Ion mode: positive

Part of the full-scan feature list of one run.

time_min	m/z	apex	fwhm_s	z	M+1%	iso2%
17.76	273.171	2.0e1	4	-	-	-
17.76	533.346	1.6e1	5	-	-	-
17.76	500.511	9.7e0	5	-	-	-
17.77	589.536	5.0e1	3	-	-	-
17.77	652.671	4.5e1	3	-	-	-
17.77	560.501	4.4e1	6	-	-	-
17.77	692.712	3.7e1	4	-	-	-
17.77	569.580	2.8e1	14	-	-	-
17.77	763.517	2.3e1	3	-	-	-
17.77	603.557	4.9e1	4	-	-	-
17.77	656.598	3.7e1	15	-	-	-
17.77	539.524	3.7e1	6	-	-	-
17.77	445.319	3.6e1	3	-	-	-
17.77	586.525	3.5e1	6	-	-	-
17.78	581.579	4.2e1	9	-	-	-
17.78	575.521	4.2e1	7	-	-	-
17.78	523.505	3.9e1	4	-	-	-
17.78	531.460	3.3e1	5	-	-	-
17.78	498.499	2.9e1	4	-	-	-
17.78	313.235	2.8e1	4	-	-	-
17.78	659.632	2.7e1	3	-	-	-
17.78	484.388	1.6e1	8	-	-	-
17.79	638.661	5.0e1	5	-	-	-
17.79	553.551	3.9e1	3	-	-	-
17.80	649.647	3.9e1	5	-	-	-
17.82	273.891	4.6e1	4	-	-	-
17.83	389.810	4.4e1	3	-	-	-
17.83	370.828	4.8e1	6	-	-	-
17.84	275.873	5.1e1	5	-	-	-
17.84	342.815	2.5e1	5	-	-	-
17.85	115.963	4.9e1	4	-	-	-
17.85	325.821	2.2e1	5	-	-	-
17.86	109.022	1.9e1	3	-	-	-
17.88	341.805	4.9e1	3	-	-	-
17.88	253.909	4.2e1	4	-	-	-
17.88	458.733	2.8e1	3	-	-	-
17.88	152.998	2.0e1	5	-	-	-
17.88	396.737	4.7e1	3	-	-	-
17.88	353.836	3.4e1	5	-	-	-
17.88	212.881	1.9e1	3	-	-	-
17.88	352.828	1.0e1	5	-	-	-
17.89	133.929	4.6e1	3	-	-	-
17.89	425.763	3.9e1	4	-	-	-
17.89	360.798	2.0e1	4	-	-	-
17.89	102.095	1.3e1	4	-	-	-
17.90	479.711	2.5e1	4	-	-	-
17.90	377.782	1.3e1	3	-	-	-
17.90	100.011	1.2e1	6	-	-	-
17.90	110.972	1.1e1	4	-	-	-
17.91	293.853	3.8e1	4	-	-	-
17.91	140.993	2.1e1	4	-	-	-
17.92	204.968	1.7e1	4	-	-	-
17.93	156.968	4.5e1	17	-	-	-
17.93	434.713	2.4e1	4	-	-	-
17.93	552.698	1.3e1	4	-	-	-
17.93	158.009	1.2e1	4	-	-	-
17.94	299.900	4.5e1	2	-	-	-
17.94	187.963	1.6e1	3	-	-	-
17.94	304.889	5.0e1	12	-	-	-
17.94	494.800	4.1e1	4	-	-	-
17.94	110.518	3.9e1	14	-	-	-
17.94	138.984	3.5e1	5	-	-	-
17.94	163.988	1.9e1	5	-	-	-
17.95	262.858	3.5e1	5	-	-	-
17.95	109.018	1.8e1	6	-	-	-
17.95	597.630	1.3e1	4	-	-	-
17.95	202.005	1.2e1	3	-	-	-
17.95	297.905	1.1e1	3	-	-	-
17.95	125.472	1.1e1	4	-	-	-
17.95	412.773	1.1e1	5	-	-	-
17.95	364.796	9.1e0	4	-	-	-
17.95	130.005	7.1e0	7	-	-	-
17.96	110.969	9.7e0	4	-	-	-
17.96	484.723	8.1e0	5	-	-	-
17.97	263.864	3.8e1	5	-	-	-
17.97	361.798	1.8e1	4	-	-	-
17.97	136.462	1.7e1	7	-	-	-
17.97	218.869	1.5e1	3	-	-	-
17.97	208.419	1.2e1	5	-	-	-
17.97	206.426	1.0e1	6	-	-	-
17.98	127.457	1.8e1	5	-	-	-
17.98	122.964	1.2e1	9	-	-	-
17.99	136.459	2.0e1	11	-	-	-
17.99	148.471	1.6e1	3	-	-	-
17.99	611.656	6.1e0	3	-	-	-
17.99	260.874	4.0e1	5	-	-	-
17.99	131.972	2.1e1	8	-	-	-
17.99	358.816	1.3e1	4	-	-	-
17.99	481.742	9.1e0	2	-	-	-
18.00	512.824	3.0e1	10	-	-	-
18.01	406.794	2.5e1	9	-	-	-
18.02	146.975	2.4e1	8	-	-	-
18.02	140.961	2.3e1	5	-	-	-
18.02	144.986	2.0e1	9	-	-	-
18.02	271.895	1.5e1	4	-	-	-
18.03	597.642	2.1e1	8	-	-	-
18.03	301.894	1.5e1	4	-	-	-
18.04	102.095	1.1e1	6	-	-	-
18.04	478.722	1.0e1	8	-	-	-
18.05	509.724	3.0e1	3	-	-	-
18.05	129.959	1.5e1	4	-	-	-
18.05	131.929	1.4e1	5	-	-	-
18.05	318.793	3.0e1	8	-	-	-
18.05	183.989	2.7e1	5	-	-	-
18.05	129.952	1.2e1	4	-	-	-
18.05	186.426	1.1e1	5	-	-	-
18.05	235.868	1.1e1	6	-	-	-
18.05	195.988	9.1e0	5	-	-	-
18.05	568.636	8.1e0	4	-	-	-
18.06	112.018	2.2e1	8	-	-	-
18.06	288.885	1.6e1	7	-	-	-
18.06	330.789	7.1e0	3	-	-	-
18.08	509.713	3.3e1	5	-	-	-
18.08	127.454	1.8e1	5	-	-	-
18.08	454.784	9.1e0	5	-	-	-
18.08	328.903	8.1e0	6	-	-	-
18.09	256.890	3.5e1	9	-	-	-
18.09	185.922	1.5e1	5	-	-	-
18.09	404.810	1.1e1	4	-	-	-
18.10	217.860	2.0e1	11	-	-	-
18.10	525.704	1.8e1	4	-	-	-
18.10	111.519	1.2e1	3	-	-	-
18.10	185.988	3.2e1	4	-	-	-
18.10	218.866	2.1e1	8	-	-	-
18.10	213.888	1.2e1	3	-	-	-
18.10	398.755	7.3e0	2	-	-	-
18.11	303.887	5.0e1	10	-	-	-
18.11	260.870	2.9e1	5	-	-	-
18.11	238.375	2.3e1	4	-	-	-
18.11	117.935	2.2e1	10	-	-	-
18.11	361.788	1.9e1	6	-	-	-
18.11	137.987	1.2e1	4	-	-	-
18.11	176.968	9.6e0	4	-	-	-
18.12	262.857	2.2e1	10	-	-	-
18.12	105.962	7.2e0	3	-	-	-
18.13	453.786	4.1e1	6	-	-	-
18.13	513.834	7.3e0	6	-	-	-
18.14	184.983	2.3e1	5	-	-	-
18.15	115.967	4.5e1	19	-	-	-
18.15	244.866	3.4e1	4	-	-	-
18.15	435.724	1.1e1	6	-	-	-
18.15	581.648	9.1e0	6	-	-	-
18.16	117.938	2.8e1	5	-	-	-
18.16	112.015	2.3e1	7	-	-	-
18.16	512.829	1.6e1	4	-	-	-
18.16	304.895	3.0e1	7	-	-	-
18.17	218.861	1.2e1	3	-	-	-
18.17	103.962	9.1e0	5	-	-	-
18.18	108.958	8.1e0	9	-	-	-
18.18	286.898	7.1e0	4	-	-	-
18.19	100.507	2.2e1	9	-	-	-
18.19	165.980	8.1e0	5	-	-	-
18.20	217.860	1.4e1	2	-	-	-
18.20	361.797	1.1e1	3	-	-	-
18.21	115.970	4.1e1	5	-	-	-
18.21	453.775	3.7e1	4	-	-	-
18.21	480.718	2.1e1	3	-	-	-
18.21	156.971	1.6e1	4	-	-	-
18.21	163.949	8.1e0	5	-	-	-
18.22	494.820	8.1e0	4	-	-	-
18.23	241.885	3.1e1	10	-	-	-
18.23	304.888	2.7e1	5	-	-	-
18.23	218.872	1.4e1	5	-	-	-
18.24	145.932	3.3e1	4	-	-	-
18.24	185.981	1.7e1	8	-	-	-
18.24	254.857	7.1e0	6	-	-	-
18.25	187.954	9.1e0	5	-	-	-
18.26	100.011	7.1e0	7	-	-	-
18.27	263.867	4.4e1	14	-	-	-
18.28	303.882	1.9e1	5	-	-	-
18.28	597.617	7.1e0	5	-	-	-
18.29	171.994	1.4e1	3	-	-	-
18.30	102.089	1.5e1	4	-	-	-
18.30	409.792	1.2e1	3	-	-	-
18.30	234.955	8.1e0	6	-	-	-
18.30	101.963	7.1e0	7	-	-	-
18.31	201.005	2.2e1	3	-	-	-
18.32	111.971	4.6e1	4	-	-	-
18.32	116.971	6.6e0	6	-	-	-
18.32	169.983	8.1e0	5	-	-	-
18.33	108.960	9.1e0	4	-	-	-
18.34	155.966	7.6e0	6	-	-	-
18.35	118.942	3.6e1	9	-	-	-
18.35	480.715	1.1e1	3	-	-	-
18.36	100.505	1.7e1	4	-	-	-
18.36	102.011	7.7e0	5	-	-	-
18.37	154.969	1.9e1	6	-	-	-
18.37	137.963	1.2e1	5	-	-	-
18.38	151.949	6.1e0	4	-	-	-
18.39	125.966	8.1e0	4	-	-	-
18.39	414.759	8.1e0	5	-	-	-
18.40	145.932	4.3e1	10	-	-	-
18.41	217.849	8.1e0	4	-	-	-
18.42	185.984	1.7e1	6	-	-	-
18.42	100.928	1.4e1	7	-	-	-
18.43	131.934	8.9e0	4	-	-	-
18.44	115.968	2.3e1	5	-	-	-
18.44	100.508	1.1e1	6	-	-	-
18.45	263.866	2.8e1	7	-	-	-
18.46	140.956	1.2e1	5	-	-	-
18.46	149.957	8.1e0	6	-	-	-
18.47	186.958	4.7e1	15	-	-	-
18.47	408.782	2.0e1	3	-	-	-
18.47	146.937	1.9e1	4	-	-	-
18.47	303.876	1.9e1	6	-	-	-
18.47	126.972	1.2e1	3	-	-	-
18.47	101.968	6.1e0	5	-	-	-
18.48	100.933	2.3e1	28	-	-	-
18.49	159.967	3.7e1	8	-	-	-
18.49	363.796	1.9e1	3	-	-	-
18.50	102.090	1.7e1	6	-	-	-
18.51	246.860	4.3e1	5	-	-	-
18.52	145.960	1.9e1	5	-	-	-
18.52	303.884	1.2e1	6	-	-	-
18.53	409.790	7.1e0	5	-	-	-
18.54	303.884	1.2e1	6	-	-	-
18.54	156.966	1.2e1	7	-	-	-
18.55	263.863	2.4e1	7	-	-	-
18.56	131.928	8.9e0	3	-	-	-
18.58	130.966	4.9e1	23	-	-	-
18.58	146.942	2.6e1	8	-	-	-
18.59	142.960	3.4e1	5	-	-	-
18.59	140.989	1.1e1	6	-	-	-
18.61	117.936	4.6e1	20	-	-	-
18.61	241.884	1.7e1	5	-	-	-
18.61	201.005	1.0e1	5	-	-	-
18.61	112.953	9.0e0	5	-	-	-
18.61	137.967	7.1e0	4	-	-	-
18.63	163.937	1.7e1	5	-	-	-
18.63	116.949	1.2e1	6	-	-	-
18.64	361.800	7.1e0	6	-	-	-
18.65	193.919	7.3e0	7	-	-	-
18.66	258.887	3.4e1	4	-	-	-
18.66	263.871	2.4e1	9	-	-	-
18.66	414.741	8.1e0	5	-	-	-
18.67	453.781	1.3e1	4	-	-	-
18.69	145.935	4.9e1	4	-	-	-
18.70	142.964	3.6e1	7	-	-	-
18.70	408.793	2.0e1	7	-	-	-
18.70	137.975	7.1e0	4	-	-	-
18.71	235.870	1.7e1	7	-	-	-
18.71	159.970	2.6e1	6	-	-	-
18.71	154.999	2.0e1	3	-	-	-
18.73	135.946	4.3e1	17	-	-	-
18.73	259.901	6.1e0	3	-	-	-
18.75	246.866	3.0e1	5	-	-	-
18.75	119.945	7.5e0	4	-	-	-
18.76	112.961	1.1e1	5	-	-	-
18.77	135.942	3.4e1	5	-	-	-
18.78	107.953	2.5e1	13	-	-	-
18.79	453.778	1.2e1	6	-	-	-
18.79	144.958	9.4e0	4	-	-	-
18.81	143.962	3.8e1	6	-	-	-
18.81	258.887	2.7e1	4	-	-	-
18.81	102.086	9.3e0	5	-	-	-
18.82	146.940	3.0e1	11	-	-	-
18.82	154.998	1.7e1	4	-	-	-
18.83	112.953	1.0e1	6	-	-	-
18.83	115.944	6.2e0	5	-	-	-
18.83	137.962	6.1e0	5	-	-	-
18.84	101.966	9.1e0	6	-	-	-
18.85	142.961	3.3e1	8	-	-	-
18.86	139.965	2.5e1	5	-	-	-
18.87	143.957	3.5e1	5	-	-	-
18.87	163.944	1.7e1	5	-	-	-
18.89	185.985	9.1e0	5	-	-	-
18.91	102.092	2.1e1	8	-	-	-
18.92	163.940	2.1e1	3	-	-	-
18.93	144.951	1.2e1	4	-	-	-
18.94	100.929	1.4e1	3	-	-	-
18.95	145.931	4.9e1	16	-	-	-
18.95	107.952	2.4e1	7	-	-	-
18.95	114.966	1.5e1	6	-	-	-
18.95	111.025	8.1e0	5	-	-	-
18.96	276.886	7.1e0	4	-	-	-
18.98	139.963	2.3e1	4	-	-	-
19.01	102.090	1.7e1	7	-	-	-
19.02	453.788	9.1e0	7	-	-	-
19.03	146.939	2.7e1	4	-	-	-
19.04	159.968	1.4e1	6	-	-	-
19.06	145.928	4.9e1	6	-	-	-
19.06	100.932	2.2e1	5	-	-	-
19.10	114.968	1.6e1	9	-	-	-
19.10	186.950	1.5e1	5	-	-	-
19.11	139.962	2.1e1	6	-	-	-
19.11	263.868	1.9e1	10	-	-	-
19.11	156.968	9.9e0	5	-	-	-
19.12	114.978	6.8e0	5	-	-	-
19.13	258.890	2.1e1	7	-	-	-
19.14	100.933	1.7e1	5	-	-	-
19.14	408.781	1.6e1	8	-	-	-
19.14	155.002	1.4e1	5	-	-	-
19.16	107.949	2.6e1	7	-	-	-
19.16	262.862	1.5e1	4	-	-	-
19.16	160.987	1.0e1	7	-	-	-
19.17	146.944	2.2e1	5	-	-	-
19.17	163.941	2.0e1	7	-	-	-
19.19	184.977	1.1e1	3	-	-	-
19.20	101.959	6.1e0	6	-	-	-
19.21	159.969	1.6e1	5	-	-	-
19.22	128.953	2.8e1	4	-	-	-
19.22	100.928	1.4e1	3	-	-	-
19.22	116.950	7.1e0	3	-	-	-
19.23	143.957	4.3e1	19	-	-	-
19.25	115.974	1.2e1	3	-	-	-
19.25	408.785	1.1e1	3	-	-	-
19.25	303.881	7.1e0	4	-	-	-
19.31	114.965	1.4e1	4	-	-	-
19.32	246.858	1.1e1	3	-	-	-
19.32	149.955	7.1e0	3	-	-	-
19.33	144.957	8.1e0	5	-	-	-
19.35	186.957	2.0e1	3	-	-	-
19.35	263.865	1.2e1	5	-	-	-
19.36	102.094	1.5e1	4	-	-	-
19.37	143.962	2.9e1	6	-	-	-
19.38	140.998	8.1e0	5	-	-	-
19.40	281.044	8.1e0	3	-	-	-
19.42	139.027	7.1e0	5	-	-	-
